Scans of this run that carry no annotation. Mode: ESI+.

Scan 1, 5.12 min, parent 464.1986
# m/z,Intensity
105.0362,11.1
149.0262,16.7
149.0627,100.0
150.0663,12.2
193.0887,5.9
215.0279,3.5
233.0839,3.1
381.0945,4.1

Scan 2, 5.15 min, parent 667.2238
# m/z,Intensity
337.1098,55.4
338.1143,12.8
353.1053,100.0
354.1090,24.0
355.1117,3.9
622.0370,3.9

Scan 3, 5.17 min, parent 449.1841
# m/z,Intensity
105.0364,24.5
121.0971,5.4
125.0993,6.5
131.0885,5.9
143.0921,5.6
149.0265,34.0
149.0624,98.7
150.0681,6.5
163.0791,7.7
215.0269,6.5
227.1372,8.0
229.0741,25.0
241.1475,6.6
247.0866,5.8
259.1589,6.3
327.1464,18.6
335.1926,6.5
337.0252,12.3
387.2176,6.1
393.0942,10.1
393.2310,7.2
447.2706,22.5
449.1850,100.0

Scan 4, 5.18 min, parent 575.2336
# m/z,Intensity
201.1306,6.7
233.0808,5.1
261.1150,48.7
262.1166,4.8
337.1098,100.0
338.1136,23.9
339.1186,3.8
365.1422,25.1
366.1444,4.8

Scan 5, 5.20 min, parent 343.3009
# m/z,Intensity
105.0354,16.7
163.0780,20.1
183.1782,5.6
240.2365,100.0
241.2391,16.7

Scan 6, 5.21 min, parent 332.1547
# m/z,Intensity
105.0354,21.4
121.0308,19.6
149.0627,100.0
150.0656,7.1
165.0574,39.6
166.0625,5.6

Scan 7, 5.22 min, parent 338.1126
# m/z,Intensity
105.0360,39.2
149.0632,44.3
215.0276,33.0
285.0676,18.2
335.1864,24.8
336.1929,19.5
336.2263,24.8
338.1152,100.0

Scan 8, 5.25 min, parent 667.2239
# m/z,Intensity
143.0843,3.3
169.1045,6.6
227.1486,11.6
287.1662,4.9
335.1905,5.7
335.2244,8.6
337.1097,91.5
338.1136,18.7
351.1895,3.4
353.1046,100.0
354.1089,24.3
369.1994,3.7
429.1977,5.9
489.2172,12.4
549.2346,16.9
609.2596,27.3
610.2646,9.6
622.0381,4.2

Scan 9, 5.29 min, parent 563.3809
# m/z,Intensity
105.0699,1.3
121.0664,1.2
178.1245,1.2
189.1179,1.1
227.1305,2.2
233.0837,1.2
251.1286,1.6
286.1001,1.1
321.1796,1.1
323.1865,1.8
337.1108,2.7
353.0991,2.0
371.1842,1.2
401.2253,1.1
447.2800,1.8
505.3132,2.0
561.2567,1.3
561.3473,8.7
563.3810,100.0

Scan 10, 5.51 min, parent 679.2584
# m/z,Intensity
335.2211,4.6
337.1083,51.9
338.1149,10.3
365.1416,100.0
366.1442,21.7
367.1279,3.3
367.1852,3.1
385.1936,7.9

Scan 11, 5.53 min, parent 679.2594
# m/z,Intensity
337.1087,45.4
338.1143,11.3
365.1409,100.0
366.1452,18.8
385.1887,3.9

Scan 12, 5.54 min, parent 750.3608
# m/z,Intensity
131.0881,6.5
133.1100,6.1
167.0884,8.8
169.1075,6.5
181.1038,5.2
195.1235,15.5
196.1277,5.4
211.1153,6.3
225.1322,6.5
235.1503,7.9
253.1622,53.7
254.1611,5.2
271.1819,6.4
313.1839,41.9
314.1900,10.3
338.1159,5.4
373.2035,13.6
395.1812,6.9
409.1646,10.2
410.1711,6.8
437.2063,5.3
515.2361,8.7
575.2593,25.8
613.2924,5.2
635.2795,47.2
695.2958,100.0
696.3041,16.9

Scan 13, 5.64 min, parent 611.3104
# m/z,Intensity
125.1001,5.5
131.0707,3.4
149.0633,4.0
211.0887,4.6
227.1313,3.4
261.1132,4.2
262.1118,4.1
267.1584,4.1
337.1129,10.5
338.1061,3.5
365.1391,8.0
367.1595,3.9
423.2058,22.7
424.2088,5.8
437.2197,6.9
438.2163,5.3
609.2593,6.0
609.3515,9.1
611.3130,100.0

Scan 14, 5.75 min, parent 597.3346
# m/z,Intensity
125.0999,6.0
163.0771,5.4
187.1080,4.9
211.1008,6.4
227.1318,13.2
283.1557,7.3
319.1419,5.2
337.1109,11.1
351.2199,10.7
353.2030,5.8
387.2357,5.4
407.0685,10.2
409.1564,5.2
409.2216,21.8
413.2217,6.3
437.2256,12.1
594.4202,4.9
595.3512,73.9
597.3292,100.0

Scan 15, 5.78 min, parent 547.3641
# m/z,Intensity
233.0797,22.3
261.1132,4.4
285.0766,3.1
289.1299,3.4
337.1090,100.0
338.1116,22.4
339.1156,3.4
431.2817,3.1
545.2190,3.0
545.3563,26.7
547.3649,53.4

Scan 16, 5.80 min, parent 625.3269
# m/z,Intensity
475.9977,3.0
477.9930,4.9
540.0098,11.9
558.0230,4.4
622.0350,100.0
623.0378,26.4
625.3261,7.6

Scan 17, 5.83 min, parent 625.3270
# m/z,Intensity
475.9979,3.2
477.9948,5.2
540.0115,11.6
558.0250,4.0
622.0344,100.0
623.0381,26.3
625.3242,6.9

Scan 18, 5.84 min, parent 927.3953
# m/z,Intensity
247.1507,1.0
305.1953,1.7
306.2006,1.0
365.2157,2.8
366.2174,1.4
425.2356,2.2
426.2420,1.8
486.2591,0.8
567.2524,0.8
627.2879,0.9
687.3032,1.0
747.3154,3.0
748.3229,1.2
807.3478,7.1
808.3559,3.4
809.3477,0.9
867.3706,25.4
868.3770,10.6
869.3809,3.1
925.3854,0.8
927.3939,100.0

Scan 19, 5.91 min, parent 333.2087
# m/z,Intensity
105.0350,29.9
149.0619,100.0
150.0651,12.0
197.0154,3.8
215.0255,3.6
331.1933,4.0
333.2073,7.1

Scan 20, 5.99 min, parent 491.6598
# m/z,Intensity
105.0352,30.3
149.0619,52.1
150.0655,5.8
179.0043,3.1
197.0150,6.3
215.0258,9.7
267.0577,5.7
285.0682,8.2
334.0998,100.0
335.1023,13.6
345.0688,3.1
371.0841,13.4
389.0944,8.9
475.1114,29.1
476.1151,8.1

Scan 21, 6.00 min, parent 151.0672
# m/z,Intensity
77.0401,18.2
95.0508,28.5
96.0543,3.3
105.0371,100.0
106.0399,16.6
149.0620,17.9

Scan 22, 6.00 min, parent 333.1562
# m/z,Intensity
105.0354,29.8
149.0619,100.0
150.0655,11.4
197.0152,5.3
215.0258,7.9

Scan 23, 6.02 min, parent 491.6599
# m/z,Intensity
105.0352,29.8
149.0619,52.8
150.0652,5.3
197.0147,6.8
215.0256,10.1
267.0573,5.5
285.0677,8.4
334.0999,100.0
335.1024,12.3
345.0677,3.5
371.0846,12.9
389.0948,8.7
475.1111,29.4
476.1142,7.2

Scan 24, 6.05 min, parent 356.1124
# m/z,Intensity
105.0349,39.9
119.0523,3.5
149.0617,100.0
150.0646,4.9
163.0783,3.1
179.0035,3.0
197.0147,7.0
215.0266,11.7
285.0686,5.3
311.0823,5.7

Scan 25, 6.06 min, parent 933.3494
# m/z,Intensity
373.2300,3.8
469.0522,8.9
619.2304,100.0
620.2332,34.5
621.2311,10.2
637.2401,11.4
638.2439,3.9
669.3360,7.6

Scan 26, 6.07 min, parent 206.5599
# m/z,Intensity
77.0395,22.4
95.0509,25.5
105.0362,100.0
106.0396,21.8
117.0042,13.5
150.9847,17.9
160.9911,30.7
179.0042,49.4
180.0071,7.4
197.0165,92.5
198.0198,7.2

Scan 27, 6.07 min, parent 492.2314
# m/z,Intensity
105.0353,27.9
149.0619,50.3
150.0655,4.8
179.0050,3.2
197.0149,6.2
215.0255,9.0
267.0577,5.5
285.0685,7.5
334.1000,100.0
335.1024,10.1
345.0699,3.6
371.0846,12.5
389.0942,7.5
475.1111,25.1
476.1139,6.3

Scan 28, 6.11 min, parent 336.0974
# m/z,Intensity
95.0505,5.2
105.0356,100.0
106.0389,9.2
149.0620,99.6
150.0654,17.5
151.0670,4.3
160.9938,10.2
179.0041,26.6
197.0150,54.3
198.0190,4.9
215.0258,84.9
216.0292,6.8
233.0367,5.6
267.0569,7.8
285.0686,10.4

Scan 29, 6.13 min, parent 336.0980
# m/z,Intensity
77.0400,3.2
95.0513,5.4
105.0353,100.0
106.0384,9.5
149.0617,94.9
150.0655,15.9
151.0685,4.1
160.9936,11.0
179.0042,28.3
197.0151,51.1
198.0188,4.0
215.0258,74.6
216.0293,5.1
233.0343,3.3
267.0568,8.7
285.0670,11.5

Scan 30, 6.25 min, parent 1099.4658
# m/z,Intensity
477.2622,1.9
478.2656,1.1
537.2791,1.1
538.2953,1.1
563.3010,2.1
623.3264,1.1
783.4229,2.6
859.3915,1.6
919.3945,1.4
979.4206,3.3
980.4315,2.3
1039.4456,16.6
1040.4524,6.7
1041.4534,2.6
1042.4525,1.0
1099.4680,100.0

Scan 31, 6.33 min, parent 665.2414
# m/z,Intensity
337.1081,67.4
338.1111,13.6
351.1238,100.0
352.1280,23.1
353.1295,3.0

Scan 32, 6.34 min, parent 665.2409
# m/z,Intensity
337.1077,63.0
338.1113,15.4
351.1243,100.0
352.1270,23.1

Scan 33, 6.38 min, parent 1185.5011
# m/z,Intensity
649.3485,1.4
709.3621,1.7
769.3769,1.5
1005.4239,2.1
1065.4639,3.4
1066.4763,2.6
1125.4874,11.8
1126.4796,6.3
1127.4944,2.3
1185.5050,100.0

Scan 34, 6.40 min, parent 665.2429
# m/z,Intensity
247.0878,3.1
337.1084,77.2
338.1099,15.7
349.1740,3.0
351.1236,100.0
352.1271,24.3
371.2082,4.1
663.3356,3.1
663.4326,26.1

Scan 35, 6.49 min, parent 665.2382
# m/z,Intensity
177.1074,5.6
221.1337,6.0
291.1013,7.1
337.1073,100.0
338.1083,26.3
345.1851,15.3
347.1645,18.8
348.1676,19.6
349.1731,8.9
351.1234,98.5
352.1313,30.0
353.1296,10.0
371.2094,7.6
622.0210,10.5
663.2590,5.3
663.4338,38.6
665.2466,6.3

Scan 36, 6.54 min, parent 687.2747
# m/z,Intensity
289.1162,4.4
291.1058,3.3
345.1837,100.0
346.1851,15.4
347.1623,25.5
365.1410,14.0
366.1431,3.1
647.2621,3.1

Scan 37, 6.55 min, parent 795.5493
# m/z,Intensity
125.0949,1.9
337.1087,2.0
365.1396,3.8
451.2314,2.2
451.2825,2.2
792.4677,2.2
793.4623,4.7
795.5518,100.0

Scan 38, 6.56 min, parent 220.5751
# m/z,Intensity
95.0501,7.3
105.0354,70.2
106.0418,6.7
117.0025,4.3
150.9856,33.0
160.9932,12.1
168.9967,10.8
179.0027,32.8
197.0145,59.6
215.0253,100.0
216.0324,7.5

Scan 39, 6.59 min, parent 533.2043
# m/z,Intensity
105.0343,73.4
106.0414,7.6
163.0768,80.9
164.0795,7.8
179.0026,3.8
197.0143,9.4
209.0673,4.0
215.0256,17.9
255.0571,3.3
341.0688,4.3
359.0872,6.1
362.1314,79.9
363.1378,11.0
364.1302,3.9
399.1137,8.5
400.1214,5.8
503.1419,100.0
504.0840,3.8
504.1449,39.8
505.1508,7.8
521.1520,22.6
529.9722,5.4
530.3547,7.6
530.6448,3.5
531.3674,33.2

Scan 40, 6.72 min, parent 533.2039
# m/z,Intensity
105.0350,87.9
106.0384,6.1
149.0612,3.4
163.0775,100.0
164.0813,11.6
179.0040,5.3
197.0150,10.5
209.0666,3.4
215.0254,15.9
240.0939,4.8
249.0984,3.4
295.0879,4.0
301.1118,32.8
313.0979,3.5
319.0508,3.8
341.0734,3.8
359.0827,6.0
362.1304,95.8
363.1332,12.7
381.1045,15.4
382.1075,4.0
399.1148,60.0
400.1175,13.6
503.1414,95.2
504.1450,30.8
505.1446,7.0
521.1519,37.0
522.1543,10.8

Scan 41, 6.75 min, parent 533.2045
# m/z,Intensity
105.0350,86.0
106.0384,7.0
149.0618,5.7
163.0775,100.0
164.0811,11.2
179.0035,5.1
197.0146,9.7
209.0678,3.7
215.0253,14.9
240.0937,5.0
249.0994,4.0
295.0887,3.6
301.1116,34.6
313.0992,4.2
319.0508,4.0
341.0719,3.4
359.0847,4.6
362.1307,91.7
363.1343,10.5
381.1047,16.2
382.1083,4.2
399.1148,59.7
400.1181,14.4
503.1414,96.0
504.1447,28.5
505.1483,6.3
521.1520,31.1
522.1562,10.3

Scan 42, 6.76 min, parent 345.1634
# m/z,Intensity
105.0351,97.5
106.0386,8.4
163.0775,100.0
164.0811,12.9

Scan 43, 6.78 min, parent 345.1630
# m/z,Intensity
105.0350,99.4
106.0385,8.2
163.0775,100.0
164.0810,12.4

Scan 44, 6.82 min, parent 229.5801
# m/z,Intensity
56.9668,4.5
77.0387,5.0
95.0501,9.6
105.0361,63.5
106.0399,3.3
160.9928,16.6
163.0789,4.7
179.0028,46.4
197.0142,74.2
198.0188,3.7
215.0250,100.0
216.0295,4.8

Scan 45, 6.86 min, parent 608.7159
# m/z,Intensity
89.0617,47.6
102.0692,18.2
121.0658,48.3
124.0817,16.7
133.0877,89.1
144.0783,43.8
146.0953,15.6
147.0826,20.7
155.1032,17.0
165.0917,20.1
166.0927,35.4
177.1148,64.2
188.1040,18.4
221.1424,15.7
247.2089,65.0
248.2097,17.2
267.1608,14.1
291.2352,27.1
363.1793,17.9
365.1432,20.5
407.2083,37.9
451.2315,40.9
495.2604,39.0
569.3246,13.1
605.4304,100.0
606.4308,57.3

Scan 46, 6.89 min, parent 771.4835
# m/z,Intensity
87.0474,1.3
89.0626,4.2
102.0710,2.1
121.0674,2.4
124.0837,2.9
133.0897,11.4
144.0813,3.4
146.0972,1.6
147.0854,2.2
155.1036,1.3
165.0961,1.7
166.0944,3.8
177.1174,7.3
188.1097,1.8
210.1238,1.7
221.1442,2.2
247.2115,7.5
248.2145,1.4
291.2380,6.8
292.2399,1.6
407.2133,2.5
427.1152,2.3
451.2397,3.0
495.2665,1.5
768.4726,6.9
768.9750,7.9
769.4834,4.3
771.4780,100.0

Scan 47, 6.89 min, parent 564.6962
# m/z,Intensity
89.0620,44.8
121.0678,43.6
124.0837,19.2
133.0900,79.2
144.0830,24.6
147.0833,18.5
149.0636,13.3
165.0964,17.8
166.0951,16.7
177.1170,40.7
221.1429,15.4
247.2113,47.0
251.0855,14.0
291.2380,29.7
363.1876,14.7
407.2131,43.8
451.2422,38.9
495.2655,29.4
543.4871,11.9
561.4073,100.0
561.4998,85.2
562.4142,69.3
562.5035,54.0

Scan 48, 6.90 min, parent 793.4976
# m/z,Intensity
87.0474,1.1
89.0629,3.6
102.0699,1.1
121.0681,1.9
124.0850,1.6
133.0893,10.0
144.0817,4.4
146.0982,1.1
147.0841,1.2
165.0951,1.5
166.0950,3.6
177.1178,5.8
188.1091,2.2
210.1213,1.6
221.1441,1.4
247.2120,6.1
248.2160,1.4
273.2294,1.1
291.2396,6.1
292.2426,1.6
363.1866,1.0
407.2137,2.3
451.2398,2.7
495.2700,1.9
790.4795,7.8
790.9954,8.1
791.4986,4.7
793.4902,100.0

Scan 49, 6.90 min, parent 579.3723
# m/z,Intensity
80.0572,12.2
85.1044,13.1
89.0626,56.3
102.0693,15.3
121.0676,42.8
124.0838,20.3
133.0891,100.0
144.0815,31.2
147.0839,18.4
163.1150,13.1
165.0951,15.5
166.0961,22.7
177.1164,44.2
188.1100,18.1
221.1457,14.0
242.2887,14.7
247.2119,57.9
291.2383,25.2
363.1847,16.9
365.1457,13.3
407.2107,40.3
451.2404,45.2
495.2686,29.5

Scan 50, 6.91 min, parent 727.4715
# m/z,Intensity
89.0639,4.1
102.0717,2.1
121.0701,2.8
124.0864,2.7
133.0915,11.7
144.0833,2.9
146.1005,1.5
147.0868,1.7
149.1030,1.1
155.1057,1.4
165.0980,2.2
166.0975,2.0
177.1198,5.2
188.1110,1.2
221.1481,1.6
247.2163,6.9
248.2183,1.2
273.2321,1.1
291.2442,5.5
292.2456,1.1
407.2201,2.2
451.2472,2.2
495.2741,1.8
724.4523,8.8
724.9578,7.3
725.4560,4.4
725.9638,1.3
727.4611,100.0

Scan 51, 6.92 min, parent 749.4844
# m/z,Intensity
89.0636,3.9
102.0726,1.4
121.0707,2.7
124.0852,2.1
133.0917,9.8
134.0945,0.8
144.0832,2.7
146.1001,1.5
147.0863,1.4
149.1024,0.9
155.1062,1.1
165.0978,1.7
166.0972,2.2
177.1197,4.6
188.1106,1.4
221.1483,1.4
247.2153,6.3
248.2197,1.0
291.2435,5.0
292.2474,1.1
407.2181,2.0
451.2464,3.0
495.2747,1.9
746.4640,8.0
746.9715,7.2
747.4730,3.4
747.9744,1.5
749.4745,100.0

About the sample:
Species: Homo sapiens
Mass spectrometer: maXis
Preparation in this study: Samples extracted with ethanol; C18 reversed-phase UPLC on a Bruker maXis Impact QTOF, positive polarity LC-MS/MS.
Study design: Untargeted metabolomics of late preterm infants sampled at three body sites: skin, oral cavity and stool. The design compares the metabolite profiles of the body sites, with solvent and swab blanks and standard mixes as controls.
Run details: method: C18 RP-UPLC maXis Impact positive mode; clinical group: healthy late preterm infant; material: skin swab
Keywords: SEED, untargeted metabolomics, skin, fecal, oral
